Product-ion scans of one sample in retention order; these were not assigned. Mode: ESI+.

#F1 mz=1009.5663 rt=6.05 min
	270.178   5
	539.321   11
	681.343   15
	1006.528   7
	1009.567   100

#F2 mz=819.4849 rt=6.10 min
	135.081   3
	185.025   3
	301.109   3
	335.253   5
	351.230   2
	362.236   3
	367.143   3
	369.192   3
	437.200   4
	467.218   3
	491.266   16
	492.271   3
	569.297   4
	640.450   6
	816.464   4
	816.629   15
	817.463   20
	817.630   12
	819.486   100

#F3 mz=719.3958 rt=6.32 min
	101.018   2
	127.039   2
	147.119   2
	161.132   2
	185.044   2
	243.081   1
	259.204   4
	279.119   2
	281.176   3
	283.150   1
	297.134   1
	315.226   1
	333.240   2
	335.253   2
	387.150   1
	395.186   1
	441.172   11
	442.174   4
	443.190   1
	469.202   3
	491.258   4
	492.268   3
	519.297   6
	520.310   2
	685.311   1
	686.160   1
	717.382   7
	719.395   100

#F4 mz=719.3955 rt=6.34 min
	119.086   1
	121.097   1
	133.097   2
	147.116   2
	161.130   1
	165.092   2
	201.160   2
	207.140   1
	243.087   2
	249.110   3
	258.141   1
	259.210   4
	281.177   2
	307.224   2
	333.243   2
	335.253   2
	337.270   2
	441.174   17
	442.179   3
	467.188   3
	469.205   1
	491.259   12
	492.256   3
	519.292   9
	520.286   2
	539.374   2
	717.380   34
	719.397   100

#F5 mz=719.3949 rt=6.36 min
	207.137   2
	243.083   2
	249.110   10
	251.126   2
	259.204   3
	307.225   2
	335.259   2
	337.273   2
	441.176   12
	442.171   3
	467.189   7
	468.196   3
	469.204   5
	491.263   28
	492.259   7
	493.267   3
	519.286   6
	555.335   2
	717.228   2
	717.269   3
	717.383   87
	719.396   100

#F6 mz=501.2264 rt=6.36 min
	137.098   4
	164.962   7
	182.974   11
	190.963   13
	200.981   29
	218.994   100
	220.997   6
	228.977   5
	236.999   4
	238.997   6
	242.014   5
	257.013   35
	261.012   4
	317.179   4
	319.188   17
	337.143   4
	337.205   65
	338.204   9
	355.216   9
	382.944   7
	399.161   5
	427.190   5
	441.211   4
	445.202   7
	455.186   5
	473.205   17
	474.205   7
	483.215   8

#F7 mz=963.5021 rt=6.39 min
	231.037   4
	257.014   8
	292.199   4
	337.208   10
	337.275   28
	338.276   8
	341.269   4
	365.016   5
	427.195   3
	441.195   4
	445.201   3
	473.202   19
	474.203   7
	483.226   4
	501.230   100
	502.232   18
	503.232   5
	519.250   4
	609.213   4
	628.238   4
	683.263   4
	701.276   6
	704.958   4
	945.481   3
	960.571   4
	961.493   4
	963.498   20

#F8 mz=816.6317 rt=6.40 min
	81.067   1
	107.088   2
	114.088   6
	126.128   2
	127.040   1
	144.136   2
	147.115   2
	161.132   4
	162.134   1
	173.130   2
	181.084   1
	185.132   2
	239.236   7
	255.211   21
	256.197   1
	256.215   2
	335.257   3
	336.262   1
	337.272   2
	383.284   3
	401.290   2
	402.288   2
	416.356   2
	473.200   2
	633.407   3
	798.627   5
	799.629   3
	816.633   100

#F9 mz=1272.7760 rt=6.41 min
	114.089   3
	145.046   8
	147.111   4
	239.235   5
	255.208   11
	337.274   3
	383.271   4
	384.270   3
	398.341   10
	401.291   23
	402.294   7
	416.353   24
	417.357   6
	673.500   4
	808.507   2
	816.633   12
	817.642   3
	1111.730   2
	1272.777   100

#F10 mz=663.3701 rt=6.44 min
	107.083   5
	121.098   5
	133.095   5
	197.120   5
	205.157   5
	213.160   4
	214.163   5
	225.143   5
	243.078   4
	297.169   6
	335.238   4
	337.177   5
	337.278   8
	340.228   5
	413.179   39
	414.177   5
	491.262   36
	493.269   4
	602.012   5
	603.044   5
	622.019   13
	663.367   100

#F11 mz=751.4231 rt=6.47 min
	137.098   6
	138.024   4
	227.124   7
	255.123   5
	307.231   4
	337.264   5
	438.134   5
	469.271   5
	473.194   9
	474.202   9
	519.275   9
	520.299   5
	717.394   5
	719.392   6
	748.443   8
	749.327   5
	749.403   22
	751.421   100

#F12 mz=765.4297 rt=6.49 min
	121.097   3
	133.105   3
	247.106   2
	269.092   3
	297.164   6
	353.190   3
	491.257   12
	492.270   3
	515.245   4
	622.034   3
	663.376   9
	664.377   3
	695.956   3
	763.418   3
	765.435   100

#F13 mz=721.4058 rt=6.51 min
	207.098   5
	293.130   5
	301.150   5
	319.204   5
	335.253   18
	379.142   5
	405.777   5
	469.212   10
	471.305   6
	493.282   17
	494.299   8
	622.050   5
	641.243   5
	718.391   13
	719.324   8
	719.389   14
	719.467   5
	721.410   100

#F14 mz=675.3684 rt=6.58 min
	121.099   17
	135.116   8
	137.063   7
	139.109   7
	143.089   5
	153.128   10
	181.119   9
	193.119   5
	205.193   5
	207.100   8
	227.128   15
	233.190   5
	283.162   6
	307.224   21
	311.252   7
	361.235   10
	425.178   11
	426.184   10
	441.296   5
	491.212   6
	491.270   24
	492.273   10
	515.336   8
	516.339   7
	593.247   6
	594.245   5
	625.282   5
	675.373   100

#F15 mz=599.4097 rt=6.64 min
	119.083   6
	137.094   6
	147.079   10
	151.076   9
	157.099   8
	159.116   6
	163.112   7
	165.091   55
	171.117   8
	181.122   8
	183.116   11
	185.133   8
	189.125   7
	191.105   6
	191.142   6
	203.143   23
	211.147   8
	221.153   100
	222.157   14
	229.157   6
	247.169   13
	287.201   16
	327.230   7
	391.266   8
	419.295   6
	427.275   6
	507.348   6
	599.411   10

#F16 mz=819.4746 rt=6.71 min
	99.034   4
	131.091   4
	173.132   4
	197.130   5
	275.196   6
	291.193   7
	323.193   4
	429.112   4
	481.097   4
	491.287   5
	519.280   10
	541.261   12
	623.276   5
	701.449   4
	817.477   10
	819.486   100

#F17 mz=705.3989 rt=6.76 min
	121.067   6
	180.076   6
	193.132   6
	194.115   6
	213.043   6
	363.268   6
	423.318   6
	427.198   7
	429.151   7
	543.321   6
	543.354   9
	544.355   7
	635.249   6
	643.991   9
	703.425   6
	705.393   100

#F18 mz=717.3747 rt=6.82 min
	155.072   5
	221.083   8
	226.146   5
	349.179   5
	439.156   18
	481.222   4
	501.126   5
	519.301   14
	520.289   5
	580.277   8
	655.273   5
	715.433   5
	717.380   100

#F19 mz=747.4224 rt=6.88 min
	146.102   5
	203.055   4
	213.084   5
	223.145   4
	243.084   5
	261.025   5
	308.124   4
	318.156   5
	437.265   5
	463.219   4
	469.208   7
	496.302   4
	519.234   6
	519.296   15
	520.300   8
	577.602   4
	747.429   100

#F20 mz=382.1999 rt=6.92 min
	93.065   3
	119.086   4
	133.101   4
	150.091   3
	161.099   4
	179.026   4
	185.062   3
	187.111   3
	203.058   5
	203.140   3
	209.132   3
	211.069   3
	215.068   3
	241.078   4
	249.082   10
	250.081   7
	267.089   38
	268.095   4
	285.100   100
	286.106   13
	287.103   8
	289.952   4
	303.109   10
	308.122   3
	317.176   4
	335.187   12
	335.256   3
	339.219   4

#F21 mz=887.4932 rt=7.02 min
	149.128   2
	275.195   2
	285.098   4
	313.269   3
	333.155   1
	335.189   3
	337.148   1
	497.302   3
	503.365   2
	631.260   8
	632.257   2
	644.032   1
	659.353   4
	660.345   2
	660.386   1
	725.449   1
	747.426   2
	748.425   2
	885.463   2
	887.497   100

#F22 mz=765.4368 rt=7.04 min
	145.046   3
	165.087   4
	285.093   4
	286.110   3
	287.114   3
	375.258   4
	411.184   4
	437.205   3
	487.217   11
	488.217   7
	489.226   3
	519.288   15
	520.292   7
	763.424   27
	765.439   100

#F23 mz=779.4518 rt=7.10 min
	133.099   5
	210.930   4
	213.162   4
	279.188   5
	283.166   7
	307.225   7
	313.186   4
	367.194   5
	420.242   5
	473.276   5
	491.257   6
	501.232   15
	519.289   24
	520.291   9
	663.378   20
	761.466   4
	779.454   100

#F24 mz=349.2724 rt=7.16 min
	81.064   2
	107.081   2
	109.063   3
	111.084   2
	123.080   13
	135.078   4
	179.143   100
	180.147   17
	181.148   4
	193.152   4

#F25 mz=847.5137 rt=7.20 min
	110.099   3
	127.041   3
	189.074   3
	256.975   4
	267.160   5
	272.974   5
	273.000   5
	274.981   8
	285.933   3
	309.167   4
	313.268   7
	314.273   4
	332.135   4
	333.151   7
	351.212   4
	363.154   3
	407.188   5
	413.136   4
	493.204   5
	495.172   4
	511.202   3
	516.171   4
	519.288   12
	520.305   7
	569.267   5
	844.511   8
	845.497   10
	847.516   100

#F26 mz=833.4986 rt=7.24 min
	173.106   2
	291.196   3
	307.224   4
	313.281   5
	365.234   7
	366.231   2
	413.214   2
	483.245   4
	491.265   15
	508.402   3
	583.298   7
	831.495   4
	833.501   100

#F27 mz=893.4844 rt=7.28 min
	235.123   5
	313.269   4
	335.256   8
	429.909   3
	461.263   3
	573.264   3
	615.252   7
	681.346   10
	731.433   6
	893.484   100

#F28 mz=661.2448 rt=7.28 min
	99.083   6
	147.123   6
	195.096   6
	257.185   7
	306.278   18
	498.173   8
	503.232   7
	513.176   17
	514.182   8
	515.188   8
	524.183   6
	525.207   27
	526.215   7
	527.232   8
	555.202   11
	556.188   13
	574.248   17
	575.256   6
	586.209   22
	601.226   100
	602.225   40
	603.226   37
	604.236   6
	629.131   7
	629.223   61
	630.230   29
	631.214   16
	659.430   7

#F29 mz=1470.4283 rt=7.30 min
	120.081   29
	126.053   15
	198.088   12
	254.114   27
	263.106   21
	267.150   28
	272.124   16
	280.131   100
	281.132   28
	284.199   14
	295.144   29
	311.139   12
	341.140   23
	349.149   19
	359.157   12
	365.143   15
	427.199   32
	455.186   27
	469.204   11
	473.200   19
	512.216   24
	590.265   11
	644.417   13
	756.511   13
	773.369   12
	938.407   27
	939.408   11
	1357.686   12

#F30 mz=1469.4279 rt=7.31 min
	120.080   19
	133.061   10
	254.111   25
	263.101   11
	267.148   19
	272.124   11
	278.112   14
	280.130   100
	281.131   19
	295.143   25
	341.141   18
	359.165   12
	365.146   13
	425.180   19
	427.196   22
	428.202   9
	455.182   12
	473.194   10
	512.215   10
	513.217   9
	644.422   9
	659.280   22
	660.276   11
	704.307   13
	791.333   8
	813.341   9
	938.401   9
	1052.503   9

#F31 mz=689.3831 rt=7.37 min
	133.098   20
	135.116   5
	175.152   4
	184.065   4
	185.048   5
	227.123   5
	243.213   4
	250.106   4
	261.229   8
	269.182   12
	323.242   4
	335.262   10
	337.280   4
	411.163   43
	519.291   10
	520.297   12
	529.391   16
	540.013   8
	595.244   7
	602.026   8
	650.000   9
	655.416   4
	687.383   7
	689.386   100

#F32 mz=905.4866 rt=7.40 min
	140.985   4
	317.178   5
	335.256   4
	339.295   5
	365.108   5
	622.029   5
	627.260   7
	681.348   12
	682.363   5
	683.352   3
	743.433   4
	847.520   10
	848.519   4
	905.491   100

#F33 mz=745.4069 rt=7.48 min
	99.045   5
	137.054   6
	170.108   5
	229.131   5
	229.153   4
	230.966   4
	249.108   9
	251.124   4
	335.185   4
	377.227   7
	463.221   4
	467.191   14
	519.230   4
	519.291   25
	520.283   8
	743.455   7
	745.417   100

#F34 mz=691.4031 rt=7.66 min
	149.133   7
	166.098   3
	184.074   6
	193.051   4
	235.136   7
	301.099   5
	335.258   5
	413.179   12
	414.200   4
	419.220   3
	456.002   3
	519.308   10
	520.305   4
	539.983   5
	602.023   4
	622.030   4
	623.046   4
	689.414   4
	691.405   100

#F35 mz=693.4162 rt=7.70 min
	105.066   6
	109.098   5
	121.099   13
	127.038   5
	135.117   8
	147.115   9
	163.113   4
	207.139   17
	215.175   7
	216.182   5
	233.189   6
	235.135   4
	261.221   8
	281.176   20
	282.179   6
	301.083   4
	307.229   21
	413.179   17
	414.177   4
	513.361   28
	514.356   13
	517.370   4
	519.298   19
	520.291   8
	521.328   4
	602.024   6
	691.399   100
	693.414   10

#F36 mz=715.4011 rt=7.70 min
	95.087   4
	97.030   4
	120.090   4
	193.117   4
	203.044   5
	239.174   4
	243.063   5
	253.109   4
	277.133   5
	307.235   6
	397.153   4
	425.725   5
	465.213   11
	466.207   6
	491.259   23
	492.247   4
	653.294   5
	715.404   100

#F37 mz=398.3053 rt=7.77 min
	91.050   6
	93.067   6
	103.057   11
	105.066   4
	107.081   4
	109.097   8
	116.973   7
	121.064   100
	123.036   4
	133.972   20
	135.116   5
	138.089   7
	146.060   4
	148.962   6
	149.005   4
	151.979   7
	159.119   5
	164.067   5
	247.934   6
	268.925   4
	269.941   9
	338.209   5
	339.223   4
	373.962   4
	375.962   5
	376.946   6
	379.316   5
	395.976   5

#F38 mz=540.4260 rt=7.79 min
	102.090   21
	119.090   3
	123.116   21
	145.105   3
	165.045   3
	184.068   3
	193.113   3
	227.134   4
	231.181   3
	255.974   3
	256.262   11
	283.263   42
	284.268   7
	300.291   4
	311.290   9
	340.321   100
	341.321   24
	366.340   10
	405.325   3
	455.159   3
	540.418   13

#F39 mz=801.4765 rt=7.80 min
	147.044   5
	184.077   5
	268.819   5
	307.225   7
	333.205   23
	334.209   9
	335.263   5
	355.261   5
	491.263   18
	492.268   8
	551.278   13
	552.288   5
	554.264   4
	622.013   5
	799.454   16
	801.468   100

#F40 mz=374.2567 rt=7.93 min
	95.087   8
	109.101   5
	112.023   7
	112.987   5
	131.000   26
	145.100   11
	147.117   13
	149.012   36
	161.129   6
	167.024   28
	175.148   7
	223.040   12
	263.234   10
	319.195   16
	320.199   5
	321.214   8
	337.208   100
	338.209   10
	355.210   16

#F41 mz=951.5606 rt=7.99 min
	135.118   9
	145.045   9
	145.102   10
	173.039   11
	175.149   7
	196.141   6
	217.159   10
	229.145   19
	261.221   14
	269.176   8
	270.184   7
	275.204   7
	291.196   11
	309.208   13
	335.188   7
	335.258   100
	336.260   26
	405.261   8
	413.211   9
	453.245   13
	489.365   7
	529.333   6
	529.388   39
	530.391   19
	569.424   22
	570.416   19
	609.457   9
	713.450   11

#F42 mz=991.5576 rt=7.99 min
	552.187   4
	681.337   6
	682.341   4
	907.185   4
	991.564   100

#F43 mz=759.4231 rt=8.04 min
	91.056   5
	93.069   6
	121.099   6
	133.102   4
	135.115   7
	147.111   6
	173.119   5
	177.128   5
	184.070   24
	213.160   5
	223.132   8
	227.094   6
	227.129   8
	237.107   4
	263.119   5
	275.199   24
	307.225   17
	321.179   4
	335.263   12
	349.231   5
	377.264   4
	467.000   4
	481.202   11
	519.292   41
	520.301   5
	581.431   14
	599.426   6
	759.429   100

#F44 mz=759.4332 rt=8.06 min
	109.103   5
	121.102   9
	141.069   4
	145.096   4
	147.121   6
	149.136   5
	175.149   5
	177.124   5
	184.072   20
	185.133   7
	213.151   5
	223.128   6
	229.156   10
	243.080   5
	243.214   5
	257.195   4
	261.226   7
	275.085   5
	275.200   11
	299.203   5
	307.226   19
	335.260   6
	455.202   4
	481.205   13
	519.302   16
	520.294   8
	581.415   7
	759.428   100

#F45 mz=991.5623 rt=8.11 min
	121.098   2
	123.041   2
	136.083   2
	195.100   2
	199.141   2
	201.173   2
	335.250   2
	367.181   2
	519.297   3
	681.351   8
	682.344   5
	713.345   8
	714.343   2
	988.592   3
	991.561   100

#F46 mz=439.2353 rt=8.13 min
	107.053   6
	115.055   6
	119.080   7
	129.067   6
	155.007   10
	156.976   6
	183.042   11
	265.098   8
	319.196   46
	327.821   5
	331.163   6
	337.204   100
	338.207   23
	339.218   9
	353.037   6
	355.222   7

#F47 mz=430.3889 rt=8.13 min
	124.124   4
	167.985   4
	179.023   4
	179.171   4
	187.025   5
	311.296   100
	312.297   28
	319.196   9
	320.194   5
	337.206   46
	338.202   9
	355.211   6
	430.386   5

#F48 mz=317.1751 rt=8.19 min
	98.977   9
	110.974   14
	128.984   13
	146.997   12
	147.080   10
	155.036   8
	165.008   17
	179.022   6
	189.043   18
	193.050   5
	195.048   5
	199.027   6
	219.110   6
	231.092   10
	245.107   9
	257.109   6
	279.133   7
	287.180   5
	297.141   16
	298.133   6
	317.179   100

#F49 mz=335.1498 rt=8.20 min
	130.998   21
	140.984   44
	142.979   24
	142.998   16
	144.995   12
	146.996   13
	153.991   19
	154.998   24
	157.015   39
	163.003   13
	165.004   13
	167.000   31
	168.994   17
	169.015   29
	170.993   25
	174.988   65
	175.025   14
	184.986   20
	185.012   26
	187.002   15
	189.005   100
	191.000   23
	198.997   12
	201.005   17
	203.019   15
	209.012   13
	225.042   15
	333.150   13

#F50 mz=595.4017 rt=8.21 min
	317.179   97
	318.181   21
	319.190   2
	335.189   100
	336.192   20
	337.191   2
	358.205   3

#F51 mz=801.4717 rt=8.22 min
	283.015   1
	307.226   1
	333.202   5
	334.202   1
	491.261   14
	492.263   4
	493.262   1
	519.263   2
	520.260   2
	521.270   1
	523.252   1
	524.251   1
	541.388   1
	551.283   5
	552.289   1
	639.419   1
	663.368   1
	664.378   1
	799.449   1
	801.475   100

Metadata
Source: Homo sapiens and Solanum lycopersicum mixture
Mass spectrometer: maXis
Serum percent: 0
Extract: 70/30 methanol/water, SPE Oasis HLB
Material: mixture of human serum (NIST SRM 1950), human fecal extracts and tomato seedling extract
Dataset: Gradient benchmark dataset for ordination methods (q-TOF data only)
